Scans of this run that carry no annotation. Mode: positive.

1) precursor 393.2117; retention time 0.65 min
125.992[6]
149.028[7]
163.027[4]
212.985[5]
229.927[5]
243.943[4]
246.132[5]
267.115[5]
285.030[5]
297.902[5]
333.263[5]
347.198[5]
355.961[6]
393.211[100]

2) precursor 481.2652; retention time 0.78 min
132.106[6]
142.018[5]
149.039[5]
154.976[5]
161.063[6]
163.078[7]
221.039[6]
230.990[5]
379.279[5]
478.006[5]
481.262[100]

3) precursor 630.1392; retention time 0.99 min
201.010[11]
203.025[12]
219.017[18]
237.024[8]
245.031[9]
303.049[90]
304.053[20]
324.026[16]
325.030[22]
331.101[100]
377.020[31]
395.032[28]
419.026[18]
503.049[11]

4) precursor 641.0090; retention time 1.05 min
351.955[6]
352.944[6]
371.969[6]
385.826[6]
455.989[8]
477.992[8]
518.003[11]
538.008[10]
540.017[8]
582.018[7]
602.018[100]
602.981[6]
603.023[16]
637.976[6]

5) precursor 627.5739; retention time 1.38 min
219.021[21]
243.024[12]
287.057[20]
325.004[10]
361.028[25]
379.034[15]
413.978[10]
487.058[17]
541.007[11]
542.016[14]
622.030[83]
624.037[100]
625.036[73]
626.043[12]

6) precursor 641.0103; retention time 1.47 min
280.963[5]
393.971[9]
435.997[6]
455.988[10]
518.013[14]
538.010[5]
540.028[7]
562.007[8]
582.019[10]
602.025[100]
603.029[16]
619.971[8]
622.018[6]
637.967[6]

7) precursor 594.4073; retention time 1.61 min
93.067[5]
112.075[13]
161.128[5]
253.199[7]
255.208[12]
287.059[5]
374.073[5]
395.312[5]
545.337[6]
574.368[32]
575.362[10]
576.391[100]
577.386[37]
578.391[5]

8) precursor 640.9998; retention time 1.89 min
393.971[8]
453.986[7]
455.983[7]
518.005[15]
538.002[7]
540.005[12]
541.019[6]
562.018[6]
582.014[16]
602.027[100]
603.026[24]
604.017[8]
619.952[7]
637.985[6]

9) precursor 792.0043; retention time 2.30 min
110.072[42]
155.085[8]
213.088[10]
263.139[100]
264.142[21]
301.132[7]
310.138[16]
311.139[11]
372.169[7]
382.184[8]
443.205[7]
464.209[7]
711.935[7]
729.938[8]

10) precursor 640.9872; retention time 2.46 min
123.079[5]
136.047[5]
193.159[5]
323.090[13]
370.929[5]
456.002[5]
460.172[9]
518.006[15]
542.009[5]
562.019[8]
582.035[11]
602.019[100]
603.021[8]
640.990[9]

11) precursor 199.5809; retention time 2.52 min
139.053[51]
148.976[13]
153.063[12]
174.972[23]
177.055[18]
178.061[13]
179.070[17]
182.997[12]
183.026[100]
184.023[22]
196.054[16]
196.078[13]

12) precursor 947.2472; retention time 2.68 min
97.030[10]
179.066[7]
207.065[24]
301.031[19]
313.037[8]
479.095[8]
486.076[7]
509.111[13]
525.100[8]
621.112[7]
621.145[9]
639.134[100]
640.142[17]
641.140[8]

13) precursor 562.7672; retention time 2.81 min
161.132[27]
219.020[19]
237.026[60]
255.209[45]
279.040[20]
363.055[31]
379.035[16]
389.706[17]
398.345[16]
416.353[100]
417.352[47]
471.242[31]
528.775[64]
529.274[30]

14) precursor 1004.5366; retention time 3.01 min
145.051[7]
255.206[4]
259.083[5]
273.218[7]
339.217[4]
398.346[4]
405.266[3]
417.354[8]
418.367[4]
548.354[3]
548.398[5]
637.504[3]
872.496[4]
1004.544[100]

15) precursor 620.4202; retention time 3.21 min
289.943[7]
331.954[11]
351.960[7]
353.955[5]
393.971[21]
413.977[14]
415.973[13]
455.987[17]
457.984[6]
475.994[22]
477.990[38]
540.006[100]
541.010[8]
558.016[34]

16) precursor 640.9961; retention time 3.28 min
128.955[9]
177.058[15]
255.226[8]
307.094[10]
325.100[16]
351.087[16]
413.504[8]
462.200[10]
518.005[8]
540.005[15]
582.012[9]
602.023[100]
603.029[10]
622.045[11]

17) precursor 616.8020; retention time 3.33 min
145.048[25]
147.040[23]
177.052[100]
187.135[21]
268.994[22]
333.149[22]
393.966[32]
416.354[33]
455.992[29]
475.987[27]
539.999[49]
558.005[32]
607.917[23]
616.801[32]

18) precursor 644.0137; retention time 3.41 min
164.067[9]
201.054[31]
293.084[17]
307.094[29]
308.096[11]
325.104[100]
326.114[19]
351.084[34]
352.095[8]
380.108[12]
462.197[10]
582.001[9]
602.026[27]
644.010[31]

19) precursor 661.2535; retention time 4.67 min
474.183[4]
559.223[38]
560.221[14]
561.223[9]
587.214[17]
588.222[9]
591.266[4]
602.031[12]
619.242[100]
620.158[4]
620.245[67]
621.245[25]
622.219[5]
661.244[27]

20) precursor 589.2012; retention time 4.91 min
198.958[8]
201.006[9]
243.939[8]
264.974[15]
282.978[11]
289.151[24]
290.157[11]
300.993[44]
307.161[31]
363.180[10]
455.988[13]
558.017[35]
586.046[10]
589.200[100]

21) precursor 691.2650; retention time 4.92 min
477.998[11]
513.174[19]
540.012[17]
582.030[9]
589.205[10]
601.214[15]
602.030[15]
603.236[11]
614.225[15]
615.243[10]
622.010[11]
660.243[15]
661.243[21]
691.258[100]

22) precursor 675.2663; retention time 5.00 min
214.186[5]
545.224[5]
556.187[5]
573.234[18]
574.231[7]
575.236[5]
601.228[6]
633.150[4]
633.257[100]
634.262[47]
635.154[4]
635.261[31]
672.328[7]
675.270[29]

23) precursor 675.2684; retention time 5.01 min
488.267[7]
545.242[10]
573.237[31]
574.235[24]
575.251[8]
601.224[8]
602.234[7]
622.020[6]
633.177[7]
633.252[100]
634.258[50]
635.263[23]
636.256[10]
675.269[17]

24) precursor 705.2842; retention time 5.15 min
111.080[6]
120.083[6]
171.113[6]
421.074[6]
488.165[6]
525.193[8]
562.022[7]
602.024[8]
615.253[9]
644.009[12]
645.226[6]
646.274[6]
673.249[7]
705.279[100]

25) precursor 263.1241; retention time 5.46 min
97.030[35]
98.976[24]
112.989[28]
116.983[11]
131.002[100]
149.014[90]
161.010[10]
167.022[42]
168.025[10]
170.999[15]
177.007[9]
191.023[15]
203.020[14]
227.020[12]

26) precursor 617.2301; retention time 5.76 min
182.995[5]
201.008[9]
246.962[5]
264.969[19]
282.978[35]
300.991[41]
317.178[23]
318.183[7]
335.190[19]
375.026[6]
540.010[9]
557.208[7]
599.221[7]
617.231[100]

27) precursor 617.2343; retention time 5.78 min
201.008[9]
264.969[15]
282.979[32]
300.990[38]
317.176[24]
335.190[17]
336.190[4]
357.025[5]
375.024[6]
391.213[8]
540.008[6]
557.207[5]
599.223[6]
617.230[100]

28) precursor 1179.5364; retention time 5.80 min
104.107[8]
249.004[9]
341.000[7]
341.063[10]
375.253[100]
376.252[28]
382.225[6]
431.242[7]
583.259[14]
584.259[7]
601.268[86]
602.265[19]
603.264[6]
623.247[7]

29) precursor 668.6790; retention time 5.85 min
177.008[12]
191.023[12]
201.000[13]
217.041[15]
277.143[20]
293.054[48]
311.066[33]
317.183[14]
321.050[17]
335.189[16]
358.167[51]
358.674[24]
455.101[12]
622.030[100]

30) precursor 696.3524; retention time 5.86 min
121.105[14]
123.076[10]
135.118[18]
173.129[11]
243.213[18]
261.219[86]
262.223[10]
277.148[16]
335.255[11]
353.264[22]
358.163[36]
537.243[15]
537.302[100]
538.303[16]

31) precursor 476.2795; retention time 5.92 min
128.061[6]
183.905[5]
246.097[5]
304.265[8]
306.280[100]
307.282[22]
335.261[16]
336.263[8]
382.944[5]
414.239[5]
431.238[7]
449.257[13]
450.252[9]
467.274[5]

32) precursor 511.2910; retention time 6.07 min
104.110[12]
124.996[4]
153.029[4]
184.073[64]
185.074[4]
203.054[4]
267.106[3]
320.972[3]
347.154[5]
431.232[5]
432.251[5]
449.250[4]
495.321[4]
511.286[100]

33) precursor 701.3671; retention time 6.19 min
162.999[3]
299.247[3]
347.098[5]
413.347[2]
539.320[13]
540.334[5]
587.259[3]
600.232[2]
609.685[2]
644.018[7]
701.372[100]

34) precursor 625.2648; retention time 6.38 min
331.955[3]
351.961[2]
393.971[4]
413.980[3]
415.973[3]
455.986[4]
475.997[4]
477.991[6]
540.007[15]
541.010[4]
558.019[6]
622.029[100]
623.032[34]
625.262[4]

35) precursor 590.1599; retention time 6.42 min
104.102[12]
125.001[8]
181.022[11]
184.072[70]
240.100[100]
241.101[20]
273.103[7]
319.197[43]
320.188[8]
337.207[82]
338.209[23]
341.197[12]
455.201[10]
473.208[10]

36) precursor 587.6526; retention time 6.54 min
149.012[27]
156.034[32]
158.999[39]
177.005[58]
191.020[29]
217.035[22]
275.040[28]
293.056[95]
311.063[39]
317.180[100]
335.188[78]
553.270[22]
558.014[82]
586.049[24]

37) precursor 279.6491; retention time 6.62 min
104.107[63]
112.991[22]
125.000[34]
131.001[19]
136.932[20]
149.013[15]
154.942[23]
162.947[22]
172.954[24]
184.074[100]
190.962[40]
198.968[32]
216.979[58]
228.980[21]

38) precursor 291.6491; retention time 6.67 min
91.056[13]
104.107[20]
125.000[20]
136.932[10]
154.945[10]
162.947[24]
172.951[11]
180.958[18]
184.074[100]
190.963[44]
198.969[24]
210.970[10]
216.980[53]
228.979[21]

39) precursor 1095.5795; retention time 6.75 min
111.044[3]
191.001[6]
209.012[3]
239.237[29]
240.241[6]
257.248[3]
265.039[2]
313.275[11]
314.279[3]
537.303[40]
538.307[13]
539.288[100]
540.293[25]
541.290[9]

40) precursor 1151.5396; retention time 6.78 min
537.289[2]
577.235[3]
579.281[2]
595.155[3]
595.246[100]
596.251[26]
597.195[2]
597.250[9]
599.231[1]
613.257[12]
614.268[4]
615.265[1]
925.510[2]
926.530[2]

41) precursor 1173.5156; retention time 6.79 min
313.273[21]
331.282[11]
374.987[14]
376.984[13]
579.286[17]
595.249[15]
601.265[22]
613.218[17]
614.216[17]
615.215[12]
622.017[19]
631.201[12]
633.226[18]
1173.514[100]

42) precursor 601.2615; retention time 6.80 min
184.081[2]
270.986[11]
284.992[2]
304.982[4]
313.273[3]
317.196[3]
339.294[7]
340.292[4]
345.025[4]
476.032[2]
558.005[3]
595.244[4]
599.243[3]
601.264[100]

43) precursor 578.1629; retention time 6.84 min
104.107[5]
146.978[8]
184.071[17]
212.985[7]
230.995[15]
240.099[20]
249.006[9]
313.205[17]
313.277[8]
331.212[14]
341.049[7]
353.265[100]
354.267[7]
395.281[8]

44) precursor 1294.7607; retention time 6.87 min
243.208[3]
255.211[6]
256.212[4]
274.196[4]
387.250[4]
398.340[7]
399.343[4]
405.263[7]
416.349[28]
423.271[6]
424.266[3]
838.625[5]
839.613[4]
1294.765[100]

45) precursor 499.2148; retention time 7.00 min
104.107[6]
167.978[8]
172.957[7]
184.072[100]
185.074[12]
200.983[12]
218.992[29]
257.014[7]
259.023[7]
317.178[36]
333.175[7]
335.191[22]
336.202[7]
481.193[8]

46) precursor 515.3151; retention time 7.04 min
104.108[38]
146.982[19]
184.074[9]
216.978[8]
313.273[35]
314.274[4]
334.962[4]
415.218[5]
449.202[5]
459.246[100]
460.249[6]
478.262[5]
478.325[16]
479.335[4]

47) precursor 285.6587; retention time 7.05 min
104.107[33]
125.000[18]
130.999[11]
136.928[16]
154.943[16]
162.947[16]
180.957[25]
184.073[100]
190.964[25]
192.958[13]
198.966[19]
210.967[12]
216.980[32]
228.979[18]

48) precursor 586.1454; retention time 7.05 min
104.107[34]
184.077[22]
214.939[21]
257.999[26]
282.007[25]
291.979[20]
300.028[25]
455.988[21]
459.252[77]
475.990[23]
494.224[34]
540.018[27]
558.018[100]
559.025[24]

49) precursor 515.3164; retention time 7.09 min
86.097[4]
104.107[55]
146.981[19]
184.074[11]
198.968[5]
216.980[9]
240.100[6]
313.273[30]
334.958[5]
449.196[6]
459.248[100]
460.254[6]
478.257[4]
478.329[18]

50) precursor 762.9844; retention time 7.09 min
86.098[5]
104.107[100]
146.982[4]
184.073[16]
240.099[6]
313.273[11]
459.247[45]
460.249[13]
478.256[4]
478.329[16]
496.328[10]
518.320[36]
519.325[10]
534.281[5]

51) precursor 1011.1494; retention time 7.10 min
104.107[36]
105.110[1]
184.072[1]
313.269[1]
459.248[48]
460.251[6]
478.335[1]
496.337[2]
510.360[4]
518.320[100]
519.323[19]
520.327[2]

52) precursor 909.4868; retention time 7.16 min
104.059[5]
104.106[6]
211.994[4]
304.194[5]
304.943[4]
347.095[5]
457.213[4]
459.243[4]
519.310[5]
622.033[7]
681.343[13]
682.340[6]
701.197[4]
909.480[100]

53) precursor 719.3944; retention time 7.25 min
251.144[4]
268.893[4]
307.226[6]
308.234[6]
326.974[4]
360.886[5]
431.187[4]
469.208[7]
470.211[5]
491.267[20]
492.269[7]
549.150[4]
622.039[6]
719.393[100]

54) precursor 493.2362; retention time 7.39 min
86.098[12]
104.106[11]
125.000[16]
156.964[25]
172.944[6]
184.075[100]
185.076[8]
212.990[7]
247.095[8]
319.938[6]
376.810[7]
461.204[13]
462.207[8]
493.233[37]

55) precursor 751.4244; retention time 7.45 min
104.108[10]
233.109[4]
255.165[6]
283.146[5]
485.261[5]
491.263[23]
492.244[5]
501.229[4]
622.034[6]
700.217[4]
729.977[6]
749.346[4]
749.429[5]
751.426[100]

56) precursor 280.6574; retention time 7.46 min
104.107[26]
112.991[18]
125.000[28]
131.003[12]
136.930[21]
154.944[24]
162.949[16]
172.952[22]
180.957[18]
184.074[100]
190.964[54]
198.968[41]
216.979[53]
228.979[19]

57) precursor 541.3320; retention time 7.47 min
86.095[5]
104.107[48]
146.982[26]
184.073[15]
240.101[6]
339.220[9]
339.289[28]
441.238[5]
475.210[11]
485.265[100]
486.269[6]
504.289[5]
504.345[11]
505.353[5]

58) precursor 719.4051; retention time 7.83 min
107.080[5]
147.121[6]
259.209[8]
281.176[6]
327.165[5]
337.273[5]
368.190[5]
441.176[30]
491.247[11]
492.277[6]
519.287[18]
520.283[5]
717.385[19]
719.402[100]

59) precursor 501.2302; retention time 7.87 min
172.950[10]
182.971[11]
190.963[11]
200.982[33]
218.994[100]
257.008[33]
319.195[23]
320.207[10]
337.207[33]
338.213[13]
433.182[9]
473.197[19]
483.214[13]
501.236[13]

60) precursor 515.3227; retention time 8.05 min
119.087[7]
145.094[7]
186.836[7]
203.997[7]
218.989[7]
234.978[7]
254.974[12]
274.958[6]
307.226[8]
325.065[8]
335.177[10]
353.179[9]
391.688[7]
515.315[100]

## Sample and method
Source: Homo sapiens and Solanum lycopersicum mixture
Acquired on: maXis
Material: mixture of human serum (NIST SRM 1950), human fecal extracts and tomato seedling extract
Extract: 70/30 methanol/water, SPE Oasis HLB
Serum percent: 50
Project: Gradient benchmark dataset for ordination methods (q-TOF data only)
